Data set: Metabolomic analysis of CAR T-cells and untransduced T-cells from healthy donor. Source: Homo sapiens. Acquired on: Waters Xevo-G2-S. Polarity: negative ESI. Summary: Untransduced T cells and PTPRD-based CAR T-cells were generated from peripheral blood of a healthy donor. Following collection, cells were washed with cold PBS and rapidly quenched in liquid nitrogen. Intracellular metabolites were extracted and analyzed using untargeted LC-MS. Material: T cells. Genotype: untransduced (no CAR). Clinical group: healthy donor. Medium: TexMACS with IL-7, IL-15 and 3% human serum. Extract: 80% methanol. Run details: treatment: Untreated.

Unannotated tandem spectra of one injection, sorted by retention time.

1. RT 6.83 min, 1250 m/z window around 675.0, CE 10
intense (25-100%): 99.9; 113.0; 116.9; 118.9; 131.0; 136.9; 139.0; 147.0; 175.0; 192.1; 198.9; 209.1; 216.9; 225.9; 243.9; 304.9; 369.0
moderate (5-25%): 147.9; 169.0; 207.9; 401.1; 558.9

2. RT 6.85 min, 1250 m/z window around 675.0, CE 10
intense (25-100%): 99.9; 113.0; 116.9; 118.9; 125.1; 131.0; 136.9; 139.0; 141.1; 147.0; 175.0; 187.1; 192.1; 209.1; 216.9; 225.9; 243.1; 243.9; 271.1; 304.9; 369.0
moderate (5-25%): 292.8

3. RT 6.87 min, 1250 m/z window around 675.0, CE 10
intense (25-100%): 99.9; 113.0; 116.9; 125.1; 131.0; 139.0; 141.1; 147.0; 175.0; 187.1; 209.1; 271.1
moderate (5-25%): 97.0; 118.9; 136.9; 169.0; 198.9; 216.9; 225.9; 243.1; 243.9; 369.0

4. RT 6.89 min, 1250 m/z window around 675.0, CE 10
intense (25-100%): 97.0; 99.9; 113.0; 116.9; 118.9; 125.1; 131.0; 136.9; 138.9; 141.1; 147.0; 169.0; 175.0; 187.1; 209.1; 216.9; 225.9; 243.9; 271.1; 369.0
moderate (5-25%): 147.9; 304.9

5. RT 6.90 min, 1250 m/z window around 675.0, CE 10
intense (25-100%): 99.9; 113.0; 116.9; 118.9; 131.0; 136.9; 139.0; 147.0; 175.0; 198.9; 209.1; 216.9; 225.9; 243.9; 271.1; 304.9; 369.0; 757.4
moderate (5-25%): 125.1; 169.0; 178.9; 207.9

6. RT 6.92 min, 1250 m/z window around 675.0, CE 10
intense (25-100%): 99.9; 113.0; 116.9; 118.9; 131.0; 136.9; 138.9; 147.0; 169.0; 175.0; 216.9; 225.9; 243.9; 304.9; 369.0
moderate (5-25%): 97.0; 147.9; 183.0; 198.9; 207.9; 209.1; 558.9

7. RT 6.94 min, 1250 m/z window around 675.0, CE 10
intense (25-100%): 99.9; 113.0; 116.9; 118.9; 131.0; 136.9; 139.0; 147.0; 175.0; 216.9; 225.9; 243.9; 304.9; 369.0
moderate (5-25%): 147.9; 169.0; 183.0; 196.9; 198.9; 207.9; 297.2; 558.9

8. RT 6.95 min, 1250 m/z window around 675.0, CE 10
intense (25-100%): 99.9; 113.0; 116.9; 118.9; 131.0; 136.9; 138.9; 147.0; 175.0; 216.9; 225.9; 243.9; 304.9; 369.0
moderate (5-25%): 147.9; 178.9; 183.0; 198.9; 207.9; 292.8; 297.2; 558.9

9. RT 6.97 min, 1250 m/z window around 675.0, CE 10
intense (25-100%): 99.9; 113.0; 116.9; 118.9; 131.0; 136.9; 138.9; 147.0; 175.0; 216.9; 225.9; 243.9; 369.0
moderate (5-25%): 147.9; 169.0; 183.0; 196.9; 198.9; 207.9; 297.2; 304.9; 558.9

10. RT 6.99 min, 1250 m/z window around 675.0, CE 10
intense (25-100%): 99.9; 113.0; 116.9; 118.9; 131.0; 136.9; 139.0; 147.0; 175.0; 216.9; 225.9; 243.9; 369.0
moderate (5-25%): 97.0; 147.9; 169.0; 183.0; 198.9; 207.9; 297.2; 304.9; 558.9

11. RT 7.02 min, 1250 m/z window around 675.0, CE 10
intense (25-100%): 99.9; 113.0; 116.9; 118.9; 131.0; 136.9; 138.9; 147.0; 169.0; 175.0; 216.9; 225.9; 243.9; 304.9; 369.0
moderate (5-25%): 147.9; 178.9; 183.0; 196.9; 198.9; 207.9; 297.2

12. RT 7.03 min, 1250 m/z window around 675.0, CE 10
intense (25-100%): 99.9; 113.0; 116.9; 118.9; 131.0; 136.9; 138.9; 147.0; 169.0; 175.0; 216.9; 225.9; 243.9; 304.9; 369.0
moderate (5-25%): 97.0; 147.9; 178.9; 183.0; 196.9; 198.9; 297.2

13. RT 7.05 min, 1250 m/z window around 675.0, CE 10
intense (25-100%): 99.9; 113.0; 116.9; 118.9; 131.0; 136.9; 138.9; 147.0; 169.0; 175.0; 183.0; 216.9; 225.9; 243.9; 304.9; 369.0
moderate (5-25%): 97.0; 147.9; 178.9; 196.9; 198.9; 297.2

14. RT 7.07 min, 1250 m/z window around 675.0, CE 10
intense (25-100%): 97.0; 99.9; 113.0; 116.9; 118.9; 131.0; 136.9; 139.0; 147.0; 169.0; 175.0; 183.0; 216.9; 225.9; 243.9; 304.9; 369.0
moderate (5-25%): 147.9; 178.9; 196.9; 198.9; 297.2

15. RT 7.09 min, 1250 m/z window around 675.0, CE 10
intense (25-100%): 97.0; 99.9; 113.0; 116.9; 118.9; 131.0; 136.9; 138.9; 147.0; 169.0; 175.0; 225.9; 243.9; 369.0
moderate (5-25%): 147.9; 183.0; 196.9; 207.9; 216.9; 297.2; 304.9; 558.9

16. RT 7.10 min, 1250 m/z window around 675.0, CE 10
intense (25-100%): 97.0; 99.9; 113.0; 116.9; 118.9; 131.0; 136.9; 139.0; 147.0; 169.0; 175.0; 216.9; 225.9; 243.9; 304.9; 369.0
moderate (5-25%): 183.0; 184.0; 196.9; 198.9; 207.9; 558.9

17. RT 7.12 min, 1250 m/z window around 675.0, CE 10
intense (25-100%): 97.0; 99.9; 113.0; 116.9; 118.9; 131.0; 136.9; 139.0; 147.0; 147.9; 169.0; 175.0; 216.9; 225.9; 243.9; 304.9; 369.0
moderate (5-25%): 183.0; 196.9; 198.9; 207.9; 297.2

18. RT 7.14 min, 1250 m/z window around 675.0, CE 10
intense (25-100%): 99.9; 113.0; 116.9; 118.9; 131.0; 136.9; 138.9; 147.0; 169.0; 175.0; 183.0; 216.9; 225.9; 243.9; 369.0
moderate (5-25%): 97.0; 147.9; 178.9; 196.9; 198.9; 297.2; 304.9

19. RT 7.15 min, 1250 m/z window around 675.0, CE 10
intense (25-100%): 99.9; 113.0; 116.9; 118.9; 131.0; 136.9; 138.9; 147.0; 147.9; 169.0; 175.0; 183.0; 216.9; 225.9; 243.9; 304.9; 369.0
moderate (5-25%): 97.0; 184.0; 196.9; 198.9; 297.2

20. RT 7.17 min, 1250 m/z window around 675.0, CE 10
intense (25-100%): 99.9; 113.0; 116.9; 118.9; 131.0; 139.0; 147.0; 169.0; 175.0; 183.0; 216.9; 225.9; 243.9; 304.9; 369.0
moderate (5-25%): 97.0; 136.9; 147.9; 196.9; 198.9; 207.9; 297.2

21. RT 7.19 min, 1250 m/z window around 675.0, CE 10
intense (25-100%): 99.9; 113.0; 116.9; 118.9; 131.0; 136.9; 138.9; 147.0; 169.0; 175.0; 216.9; 225.9; 243.9; 304.9; 369.0
moderate (5-25%): 97.0; 147.9; 183.0; 184.0; 196.9; 198.9; 297.2

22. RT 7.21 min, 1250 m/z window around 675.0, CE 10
intense (25-100%): 99.9; 113.0; 116.9; 118.9; 131.0; 136.9; 138.9; 147.0; 169.0; 175.0; 183.0; 225.9; 243.9; 297.2; 304.9; 369.0
moderate (5-25%): 147.9; 178.9; 198.9; 207.9; 216.9; 558.9

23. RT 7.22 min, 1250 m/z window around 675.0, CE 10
intense (25-100%): 99.9; 113.0; 116.9; 118.9; 131.0; 136.9; 138.9; 147.0; 169.0; 175.0; 183.0; 216.9; 225.9; 243.9; 304.9; 369.0
moderate (5-25%): 97.0; 147.9; 184.0; 198.9; 207.9; 297.2

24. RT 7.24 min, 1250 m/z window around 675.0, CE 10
intense (25-100%): 99.9; 113.0; 116.9; 118.9; 131.0; 136.9; 139.0; 147.0; 169.0; 175.0; 183.0; 207.9; 243.9; 304.9; 369.0
moderate (5-25%): 97.0; 147.9; 196.9; 198.9; 216.9; 225.9; 297.2

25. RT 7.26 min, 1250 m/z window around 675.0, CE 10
intense (25-100%): 99.9; 113.0; 116.9; 118.9; 131.0; 136.9; 139.0; 147.0; 169.0; 175.0; 183.0; 216.9; 225.9; 243.9; 304.9; 369.0
moderate (5-25%): 97.0; 147.9; 184.0; 198.9; 207.9; 297.2

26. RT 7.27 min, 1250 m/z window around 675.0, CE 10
intense (25-100%): 99.9; 113.0; 116.9; 118.9; 131.0; 136.9; 139.0; 147.0; 169.0; 175.0; 183.0; 216.9; 225.9; 243.9; 297.2; 304.9; 369.0
moderate (5-25%): 97.0; 147.9; 184.0; 198.9; 207.9

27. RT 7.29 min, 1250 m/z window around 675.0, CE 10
intense (25-100%): 99.9; 113.0; 116.9; 118.9; 131.0; 136.9; 138.9; 147.0; 169.0; 175.0; 183.0; 216.9; 225.9; 243.9; 304.9; 369.0; 979.6
moderate (5-25%): 97.0; 147.9; 198.9; 297.2; 980.6

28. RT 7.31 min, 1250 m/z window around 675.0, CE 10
intense (25-100%): 99.9; 113.0; 116.9; 118.9; 131.0; 136.9; 139.0; 147.0; 169.0; 175.0; 183.0; 216.9; 225.9; 243.9; 297.2; 369.0
moderate (5-25%): 147.9; 178.9; 184.0; 198.9; 304.9; 979.6

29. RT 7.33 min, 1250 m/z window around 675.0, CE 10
intense (25-100%): 99.9; 113.0; 116.9; 118.9; 131.0; 136.9; 138.9; 147.0; 169.0; 175.0; 183.0; 216.9; 243.9; 304.9; 369.0
moderate (5-25%): 147.9; 178.9; 184.0; 196.9; 198.9; 225.9; 297.2

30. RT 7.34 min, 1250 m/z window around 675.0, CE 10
intense (25-100%): 99.9; 113.0; 116.9; 118.9; 131.0; 136.9; 139.0; 147.0; 169.0; 175.0; 183.0; 225.9; 243.9; 297.2; 304.9; 369.0
moderate (5-25%): 97.0; 147.9; 184.0; 196.9; 198.9; 216.9

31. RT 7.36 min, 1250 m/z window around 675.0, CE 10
intense (25-100%): 99.9; 113.0; 116.9; 118.9; 131.0; 136.9; 139.0; 147.0; 169.0; 175.0; 183.0; 225.9; 243.9; 297.2; 369.0
moderate (5-25%): 97.0; 178.9; 184.0; 198.9; 207.9; 216.9; 304.9

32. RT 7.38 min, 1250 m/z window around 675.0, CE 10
intense (25-100%): 99.9; 113.0; 116.9; 118.9; 131.0; 136.9; 138.9; 147.0; 169.0; 175.0; 183.0; 225.9; 243.9; 297.2; 304.9; 369.0
moderate (5-25%): 147.9; 184.0; 196.9; 198.9; 207.9; 216.9

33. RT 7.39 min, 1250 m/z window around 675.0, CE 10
intense (25-100%): 99.9; 113.0; 116.9; 118.9; 131.0; 136.9; 138.9; 147.0; 169.0; 175.0; 183.0; 216.9; 243.9; 297.2; 304.9; 360.2; 369.0
moderate (5-25%): 97.0; 184.0; 207.9; 225.9; 1201.1

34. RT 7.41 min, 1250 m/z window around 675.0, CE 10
intense (25-100%): 99.9; 113.0; 116.9; 118.9; 131.0; 136.9; 139.0; 147.0; 169.0; 175.0; 183.0; 216.9; 225.9; 243.9; 297.2; 304.9; 360.2; 369.0
moderate (5-25%): 97.0; 184.0; 198.9; 1201.1

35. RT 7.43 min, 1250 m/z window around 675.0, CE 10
intense (25-100%): 99.9; 113.0; 116.9; 118.9; 131.0; 136.9; 138.9; 147.0; 169.0; 175.0; 183.0; 225.9; 243.9; 297.2; 304.9; 360.3; 369.0
moderate (5-25%): 97.0; 184.0; 198.9; 207.9; 216.9

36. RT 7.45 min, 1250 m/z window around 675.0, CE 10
intense (25-100%): 99.9; 113.0; 116.9; 118.9; 131.0; 136.9; 139.0; 147.0; 169.0; 175.0; 183.0; 216.9; 225.9; 243.9; 297.2; 360.2; 369.0
moderate (5-25%): 97.0; 147.9; 198.9; 207.9; 304.9

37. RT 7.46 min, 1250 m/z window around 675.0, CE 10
intense (25-100%): 99.9; 113.0; 116.9; 118.9; 131.0; 136.9; 138.9; 147.0; 169.0; 175.0; 183.0; 216.9; 225.9; 243.9; 297.2; 304.9; 360.2; 369.0
moderate (5-25%): 97.0; 184.0; 198.9; 207.9

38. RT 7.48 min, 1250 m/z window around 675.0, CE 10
intense (25-100%): 99.9; 113.0; 116.9; 118.9; 131.0; 136.9; 138.9; 147.0; 169.0; 175.0; 183.0; 184.0; 216.9; 225.9; 243.9; 297.2; 304.9; 369.0
moderate (5-25%): 97.0; 147.9; 198.9; 207.9

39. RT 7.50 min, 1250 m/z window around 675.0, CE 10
intense (25-100%): 99.9; 109.0; 113.0; 116.9; 118.9; 131.0; 139.0; 147.0; 169.0; 175.0; 183.0; 184.0; 216.9; 243.9; 297.2; 304.9; 369.0
moderate (5-25%): 97.0; 137.0; 198.9; 207.9; 225.9

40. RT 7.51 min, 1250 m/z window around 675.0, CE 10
intense (25-100%): 99.9; 109.0; 113.0; 116.9; 118.9; 131.0; 136.9; 139.0; 147.0; 169.0; 175.0; 183.0; 184.0; 197.1; 214.2; 236.1; 243.9; 297.2; 304.9; 369.0
moderate (5-25%): 225.9; 298.1

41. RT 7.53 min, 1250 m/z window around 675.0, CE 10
intense (25-100%): 99.9; 113.0; 116.9; 118.9; 131.0; 136.9; 138.9; 147.0; 153.1; 169.0; 175.0; 183.0; 184.0; 197.1; 214.2; 236.1; 243.9; 297.2; 298.1; 304.9; 369.0
moderate (5-25%): 225.9

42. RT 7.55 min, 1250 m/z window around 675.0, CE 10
intense (25-100%): 99.9; 113.0; 116.9; 118.9; 131.0; 136.9; 138.9; 147.0; 169.0; 175.0; 183.0; 184.0; 197.1; 214.2; 216.9; 225.9; 243.9; 297.2; 304.9; 369.0
moderate (5-25%): 236.1; 298.1

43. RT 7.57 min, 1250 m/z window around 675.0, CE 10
intense (25-100%): 99.9; 113.0; 116.9; 118.9; 131.0; 136.9; 138.9; 147.0; 169.0; 175.0; 183.0; 243.9; 297.2; 304.9; 369.0
moderate (5-25%): 97.0; 184.0; 198.9; 207.9; 214.2; 216.9; 225.9

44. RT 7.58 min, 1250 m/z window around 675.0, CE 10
intense (25-100%): 97.0; 99.9; 113.0; 116.9; 118.9; 131.0; 136.9; 138.9; 147.0; 169.0; 175.0; 183.0; 216.9; 243.9; 297.2; 304.9; 369.0
moderate (5-25%): 147.9; 184.0; 196.9; 198.9; 225.9

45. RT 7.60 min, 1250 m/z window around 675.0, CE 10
intense (25-100%): 99.9; 113.0; 116.9; 118.9; 131.0; 139.0; 147.0; 169.0; 175.0; 183.0; 216.9; 243.9; 297.2; 369.0
moderate (5-25%): 97.0; 136.9; 178.9; 184.0; 198.9; 207.9; 225.9; 304.9

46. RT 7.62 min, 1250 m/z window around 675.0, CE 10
intense (25-100%): 99.9; 113.0; 116.9; 118.9; 131.0; 136.9; 139.0; 147.0; 169.0; 175.0; 183.0; 184.0; 243.9; 297.2; 304.9; 369.0
moderate (5-25%): 97.0; 147.9; 178.9; 198.9; 216.9; 225.9

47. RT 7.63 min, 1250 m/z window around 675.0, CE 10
intense (25-100%): 99.9; 113.0; 116.9; 118.9; 131.0; 136.9; 138.9; 147.0; 169.0; 175.0; 183.0; 184.0; 216.9; 225.9; 243.9; 297.2; 304.9; 369.0
moderate (5-25%): 97.0; 147.9; 196.9; 198.9

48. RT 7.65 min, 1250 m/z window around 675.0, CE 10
intense (25-100%): 99.9; 113.0; 116.9; 118.9; 131.0; 136.9; 138.9; 147.0; 169.0; 175.0; 183.0; 184.0; 216.9; 243.9; 297.2; 304.9; 369.0
moderate (5-25%): 97.0; 147.9; 198.9; 225.9; 519.2

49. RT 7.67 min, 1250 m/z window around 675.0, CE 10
intense (25-100%): 97.0; 99.9; 113.0; 116.9; 118.9; 131.0; 136.9; 139.0; 147.0; 169.0; 175.0; 183.0; 184.0; 216.9; 225.9; 243.9; 297.2; 304.9; 369.0
moderate (5-25%): 207.9; 219.0; 519.2

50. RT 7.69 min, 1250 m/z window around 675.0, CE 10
intense (25-100%): 97.0; 99.9; 113.0; 116.9; 118.9; 131.0; 136.9; 138.9; 147.0; 169.0; 175.0; 183.0; 184.0; 216.9; 243.9; 297.2; 304.9; 369.0
moderate (5-25%): 198.9; 219.0; 225.9; 519.2

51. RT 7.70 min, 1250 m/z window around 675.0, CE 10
intense (25-100%): 97.0; 99.9; 113.0; 116.9; 118.9; 131.0; 136.9; 138.9; 147.0; 169.0; 175.0; 183.0; 184.0; 243.9; 297.2; 304.9; 369.0
moderate (5-25%): 147.9; 207.9; 216.9; 225.9; 519.2

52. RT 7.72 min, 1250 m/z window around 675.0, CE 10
intense (25-100%): 97.0; 99.9; 113.0; 116.9; 118.9; 131.0; 138.9; 147.0; 169.0; 175.0; 183.0; 184.0; 243.9; 297.2; 304.9; 369.0
moderate (5-25%): 137.0; 147.9; 198.9; 216.9; 225.9; 519.2

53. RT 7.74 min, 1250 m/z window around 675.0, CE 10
intense (25-100%): 97.0; 99.9; 113.0; 116.9; 131.0; 136.9; 139.0; 147.0; 169.0; 175.0; 183.0; 184.0; 216.9; 243.9; 297.2; 369.0
moderate (5-25%): 118.9; 147.9; 198.9; 225.9; 304.9; 519.2

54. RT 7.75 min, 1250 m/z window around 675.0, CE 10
intense (25-100%): 99.9; 113.0; 116.9; 118.9; 131.0; 136.9; 139.0; 147.0; 169.0; 175.0; 183.0; 184.0; 243.9; 297.2; 304.9; 369.0
moderate (5-25%): 97.0; 140.9; 147.9; 216.9; 225.9; 311.2

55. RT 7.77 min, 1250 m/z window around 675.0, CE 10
intense (25-100%): 99.9; 113.0; 116.9; 118.9; 131.0; 136.9; 139.0; 147.0; 169.0; 175.0; 183.0; 184.0; 243.9; 297.2; 304.9; 369.0
moderate (5-25%): 97.0; 198.9; 207.9; 216.9; 225.9; 519.2

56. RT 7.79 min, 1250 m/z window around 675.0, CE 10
intense (25-100%): 99.9; 113.0; 116.9; 118.9; 131.0; 136.9; 138.9; 147.0; 169.0; 175.0; 183.0; 184.0; 243.9; 297.2; 304.9; 369.0
moderate (5-25%): 97.0; 198.9; 216.9; 225.9; 311.2; 519.2

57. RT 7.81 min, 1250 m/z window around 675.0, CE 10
intense (25-100%): 99.9; 113.0; 116.9; 118.9; 131.0; 136.9; 139.0; 147.0; 169.0; 175.0; 183.0; 184.0; 243.9; 297.2; 304.9; 369.0
moderate (5-25%): 97.0; 198.9; 207.9; 216.9; 225.9; 519.2

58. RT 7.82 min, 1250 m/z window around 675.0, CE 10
intense (25-100%): 97.0; 99.9; 113.0; 116.9; 118.9; 131.0; 139.0; 147.0; 169.0; 175.0; 183.0; 184.0; 243.9; 297.2; 304.9; 369.0
moderate (5-25%): 137.0; 198.9; 216.9; 219.0; 225.9; 519.2

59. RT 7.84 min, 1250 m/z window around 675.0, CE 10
intense (25-100%): 97.0; 99.9; 113.0; 116.9; 118.9; 131.0; 136.9; 138.9; 147.0; 169.0; 175.0; 183.0; 184.0; 243.9; 297.2; 304.9; 369.0
moderate (5-25%): 198.9; 216.9; 225.9; 311.2; 519.2

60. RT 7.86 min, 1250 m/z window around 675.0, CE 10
intense (25-100%): 97.0; 99.9; 113.0; 116.9; 118.9; 131.0; 136.9; 139.0; 147.0; 169.0; 175.0; 183.0; 184.0; 216.9; 243.9; 297.2; 304.9; 369.0
moderate (5-25%): 166.0; 225.9; 311.2; 519.2
